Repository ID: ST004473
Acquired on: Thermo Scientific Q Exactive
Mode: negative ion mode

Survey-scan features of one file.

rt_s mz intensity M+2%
352 678.331 4.4e4 -
355 141.030 5.7e4 -
357 588.661 6.7e4 -
357 916.512 5.2e4 -
357 495.662 4.9e4 -
357 499.989 3.9e4 -
358 677.999 6.7e4 -
358 759.499 5.5e4 -
358 758.502 5.1e4 -
360 927.010 6.6e4 -
360 497.992 5.5e4 -
360 749.004 4.5e4 -
360 273.484 4.1e4 -
363 818.340 3.9e4 -
364 819.007 5.0e4 -
365 572.990 7.9e4 -
365 839.505 7.1e4 -
365 819.673 6.5e4 -
365 929.006 5.2e4 -
367 620.003 5.2e4 -
367 755.507 4.8e4 -
367 942.680 4.5e4 -
370 585.998 6.8e4 -
370 927.675 5.8e4 -
370 424.992 4.6e4 -
370 392.984 4.6e4 -
370 696.998 4.5e4 -
370 607.660 4.5e4 -
370 876.004 4.1e4 -
370 651.496 3.9e4 -
370 467.982 3.8e4 -
371 693.669 6.4e4 -
371 756.505 6.0e4 -
371 729.005 5.8e4 -
371 836.342 5.6e4 -
371 732.999 5.6e4 -
371 465.652 5.4e4 -
373 593.500 5.4e4 -
373 103.040 4.3e4 -
373 143.071 4.1e4 -
374 393.278 1.1e5 -
374 768.667 7.1e4 -
374 733.996 5.7e4 -
374 821.004 4.5e4 -
374 442.659 4.1e4 -
376 227.087 7.1e4 -
376 205.039 5.5e4 -
376 478.660 4.2e4 -
376 943.513 4.0e4 -
377 108.046 1.3e5 -
377 498.657 6.8e4 -
377 676.001 5.7e4 -
378 430.317 5.3e4 -
380 167.997 9.4e4 -
380 747.671 4.4e4 -
381 122.061 4.3e5 -
381 106.041 3.4e5 -
381 161.047 9.8e4 -
381 755.506 6.1e4 -
381 769.332 5.1e4 -
381 248.080 4.8e4 -
381 533.660 4.7e4 -
383 607.659 7.1e4 -
383 679.663 5.7e4 -
383 330.980 5.6e4 -
383 820.338 5.2e4 -
383 424.991 5.1e4 -
383 656.669 4.4e4 -
383 118.001 4.2e4 -
383 150.115 3.9e4 -
384 121.053 5.5e4 -
384 978.016 4.8e4 -
384 198.970 4.2e4 -
386 835.509 6.0e4 -
386 566.999 4.6e4 -
386 152.035 3.8e4 -
387 118.041 2.9e5 -
387 183.061 2.5e5 -
387 167.998 7.9e4 -
387 70.927 7.1e4 -
387 249.978 4.1e4 -
388 372.304 7.8e4 -
388 89.043 5.5e4 -
388 915.512 5.0e4 -
388 494.484 4.6e4 -
388 696.998 4.3e4 -
390 74.024 1.0e5 -
390 70.965 7.0e4 -
390 179.094 6.8e4 -
390 168.137 6.8e4 -
390 141.030 6.5e4 -
390 143.028 6.2e4 -
390 269.212 5.5e4 -
391 904.758 5.4e4 -
393 215.071 1.3e5 -
393 623.329 7.9e4 -
393 218.934 5.5e4 -
393 169.007 4.1e4 -
393 552.327 3.9e4 -
394 137.083 1.3e5 -
394 764.008 8.9e4 -
394 167.054 6.3e4 -
394 217.068 4.2e4 -
396 804.667 6.1e4 -
396 622.664 5.7e4 -
396 891.507 5.3e4 -
396 323.011 5.1e4 -
396 639.001 4.8e4 -
396 355.485 4.4e4 -
396 287.035 4.2e4 -
396 699.327 3.9e4 -
397 365.247 7.1e4 -
397 251.115 7.0e4 -
397 679.662 5.5e4 -
397 703.501 5.4e4 -
398 293.176 1.2e5 -
398 219.141 5.8e4 -
398 511.999 5.4e4 -
398 759.500 4.4e4 -
400 165.078 3.2e5 -
400 108.057 4.4e4 -
401 118.030 4.3e4 -
401 208.935 3.9e4 -
403 221.041 6.8e4 -
403 891.009 5.1e4 -
404 870.678 9.9e4 -
404 929.006 6.0e4 -
404 187.039 5.9e4 -
404 769.331 5.5e4 -
406 944.511 5.9e4 -
407 943.014 9.3e4 -
407 695.001 7.1e4 -
407 495.662 6.0e4 -
407 549.331 5.4e4 -
407 747.671 4.9e4 -
407 840.503 4.3e4 -
408 731.335 1.4e5 -
408 696.333 6.8e4 -
408 392.984 5.9e4 -
408 819.008 5.4e4 -
408 915.515 5.1e4 -
410 947.008 9.1e4 -
411 448.650 4.6e4 -
413 554.657 1.6e5 -
413 461.658 9.9e4 -
413 603.666 7.9e4 -
413 982.009 5.7e4 -
413 903.757 5.0e4 -
414 241.031 1.5e5 -
414 243.028 6.3e4 -
416 981.344 9.1e4 -
416 728.006 8.2e4 -
416 839.504 8.1e4 -
416 85.029 5.1e4 -
417 480.657 2.5e5 -
417 874.672 1.2e5 -
417 147.066 1.1e5 -
417 622.665 8.9e4 -
418 352.989 3.7e5 -
418 385.482 2.8e5 -
418 446.653 2.6e5 -
418 426.323 2.4e5 -
418 178.051 2.2e5 -
418 360.977 1.7e5 -
418 599.492 1.5e5 -
418 140.922 1.4e5 -
418 876.005 1.4e5 -
418 142.918 1.4e5 -
418 70.927 1.3e5 -
418 875.339 1.1e5 -
418 329.982 1.1e5 -
418 502.319 1.1e5 -
418 944.677 1.1e5 -
418 72.923 1.1e5 -
418 764.673 1.0e5 -
418 604.332 1.0e5 -
418 411.318 9.9e4 -
418 195.888 9.9e4 -
418 836.509 9.9e4 -
418 430.317 9.7e4 -
418 141.973 8.9e4 -
418 390.987 8.3e4 -
418 978.015 7.8e4 -
418 193.893 7.5e4 -
418 89.942 7.5e4 -
418 254.971 7.4e4 -
418 639.001 7.3e4 -
418 676.002 7.3e4 -
418 836.342 6.3e4 -
418 535.657 6.2e4 -
420 438.485 4.3e5 22
420 552.659 4.2e5 -
420 551.994 4.0e5 -
420 275.481 3.8e5 -
420 427.654 3.7e5 -
420 434.491 3.7e5 -
420 445.988 3.6e5 -
420 172.098 3.5e5 -
420 553.325 3.5e5 -
420 513.995 3.4e5 -
420 444.656 3.4e5 -
420 445.322 3.3e5 -
420 783.006 3.2e5 94
420 697.331 3.1e5 -
420 500.988 3.1e5 -
420 300.984 3.0e5 -
420 836.675 2.9e5 -
420 783.672 2.7e5 -
420 551.328 2.7e5 -
420 692.671 2.6e5 -
420 677.000 2.5e5 -
420 596.496 2.5e5 -
420 481.989 2.5e5 -
420 659.332 2.4e5 -
420 543.493 2.3e5 -
420 553.991 2.3e5 -
420 784.338 2.3e5 -
420 839.338 2.3e5 -
420 479.326 2.3e5 -
420 569.995 2.3e5 -
420 766.005 2.1e5 -
420 410.652 2.1e5 -
420 802.005 2.1e5 -
420 587.995 1.9e5 -
420 640.999 1.9e5 -
420 550.663 1.9e5 -
420 463.655 1.9e5 -
420 642.330 1.8e5 -
420 802.670 1.8e5 -
420 464.321 1.8e5 -
420 459.994 1.8e5 -
420 462.324 1.8e5 -
420 801.340 1.7e5 -
420 659.998 1.7e5 -
420 765.339 1.7e5 -
420 785.669 1.7e5 -
420 545.490 1.7e5 -
420 606.328 1.7e5 -
420 408.655 1.7e5 -
420 677.666 1.7e5 -
420 586.664 1.7e5 -
420 605.663 1.6e5 -
420 837.507 1.6e5 -
420 447.319 1.6e5 -
420 660.663 1.6e5 -
420 588.661 1.6e5 -
420 730.669 1.6e5 -
420 872.676 1.5e5 -
420 692.005 1.5e5 -
420 606.994 1.4e5 -
420 567.997 1.3e5 -
420 840.669 1.3e5 -
420 800.674 1.3e5 -
420 834.012 1.3e5 -
420 927.675 1.3e5 -
420 178.950 1.3e5 -
420 781.009 1.3e5 -
420 278.477 1.2e5 -
420 943.513 1.2e5 -
420 196.973 1.2e5 -
420 486.496 1.2e5 -
420 639.667 1.2e5 -
420 604.998 1.1e5 -
420 678.332 1.1e5 -
420 871.343 1.1e5 -
420 926.344 1.1e5 -
420 698.662 1.1e5 -
420 478.660 1.1e5 -
420 555.322 1.0e5 -
420 979.347 1.0e5 -
420 572.991 9.8e4 -
420 468.980 9.8e4 -
420 567.000 9.6e4 -
420 540.497 9.5e4 -
420 821.003 9.1e4 -
420 980.012 8.9e4 -
420 593.501 8.5e4 -
420 201.967 8.5e4 -
420 675.003 8.5e4 -
420 392.319 8.0e4 -
420 928.342 8.0e4 -
420 625.328 7.9e4 -
420 357.482 7.7e4 -
420 748.336 7.2e4 -
421 252.974 4.4e5 -
421 110.917 4.1e5 -
421 496.994 3.8e5 -
421 487.494 3.7e5 -
421 426.988 3.7e5 -
421 146.967 3.6e5 -
421 693.337 3.5e5 -
421 428.320 3.4e5 -
421 276.480 3.2e5 -
421 622.000 2.9e5 -
421 481.323 2.8e5 -
421 428.985 2.6e5 -
421 597.495 2.5e5 -
421 641.665 2.5e5 -
421 542.494 2.5e5 -
421 380.489 2.5e5 -
421 514.994 2.5e5 -
421 519.987 2.5e5 -
421 443.990 2.5e5 -
421 277.478 2.5e5 -
421 595.497 2.4e5 -
421 598.493 2.3e5 -
421 730.003 2.3e5 71
421 767.336 2.2e5 -
421 406.991 2.1e5 -
421 570.993 2.1e5 -
421 326.487 2.1e5 -
421 359.979 2.1e5 -
421 544.491 2.1e5 -
421 274.483 2.1e5 -
421 518.655 2.1e5 -
421 501.653 2.0e5 -
421 409.321 2.0e5 -
421 304.978 2.0e5 -
421 541.496 1.9e5 -
421 479.992 1.9e5 -
421 405.992 1.9e5 -
421 766.670 1.9e5 -
421 872.010 1.8e5 -
421 429.651 1.8e5 -
421 782.340 1.8e5 -
421 640.333 1.7e5 -
421 413.981 1.7e5 -
421 658.001 1.7e5 -
421 307.974 1.7e5 -
421 482.654 1.6e5 -
421 946.008 1.6e5 -
421 433.493 1.4e5 -
421 873.341 1.4e5 -
421 804.002 1.4e5 -
421 675.669 1.3e5 -
421 549.997 1.3e5 -
421 642.996 1.3e5 -
421 587.329 1.3e5 -
421 834.677 1.2e5 -
421 803.336 1.2e5 -
421 443.325 1.2e5 -
421 925.678 1.1e5 -
421 678.997 1.1e5 -
421 891.006 1.0e5 -
421 800.008 1.0e5 -
421 546.488 1.0e5 -
421 129.940 9.9e4 -
421 661.329 9.5e4 -
421 176.952 9.4e4 -
421 356.483 9.1e4 -
421 927.009 9.0e4 -
421 732.665 9.0e4 -
421 231.953 8.6e4 -
421 143.970 8.4e4 -
421 194.976 8.2e4 -
421 703.503 8.1e4 -
421 819.673 8.0e4 -
421 948.006 7.8e4 -
421 291.210 7.5e4 -
421 838.339 7.0e4 -
421 661.994 7.0e4 -
421 916.512 6.4e4 -
421 183.999 5.9e4 -
421 627.991 5.8e4 -
421 330.962 5.7e4 -
421 533.658 5.6e4 -
423 623.997 4.0e5 51
423 121.033 3.6e5 -
423 102.020 3.5e5 -
423 193.070 3.2e5 -
423 838.672 3.2e5 -
423 492.487 3.1e5 -
423 203.042 2.4e5 -
423 496.328 2.3e5 -
423 658.666 2.3e5 -
423 458.996 2.3e5 -
423 568.996 2.0e5 -
423 594.499 2.0e5 -
423 697.996 1.9e5 -
423 386.481 1.7e5 -
423 942.015 1.7e5 -
423 768.002 1.6e5 -
423 192.067 1.6e5 -
423 571.992 1.4e5 -
423 621.001 1.3e5 -
423 425.657 1.2e5 -
423 333.477 1.2e5 -
423 589.327 1.2e5 -
423 137.083 1.2e5 -
423 729.004 1.2e5 -
423 174.104 1.1e5 -
423 447.985 1.1e5 -
423 781.676 1.1e5 -
423 330.980 1.0e5 -
423 917.510 1.0e5 90
423 105.030 1.0e5 -
423 163.040 1.0e5 -
423 978.681 9.6e4 -
423 319.241 9.3e4 -
423 623.331 9.0e4 -
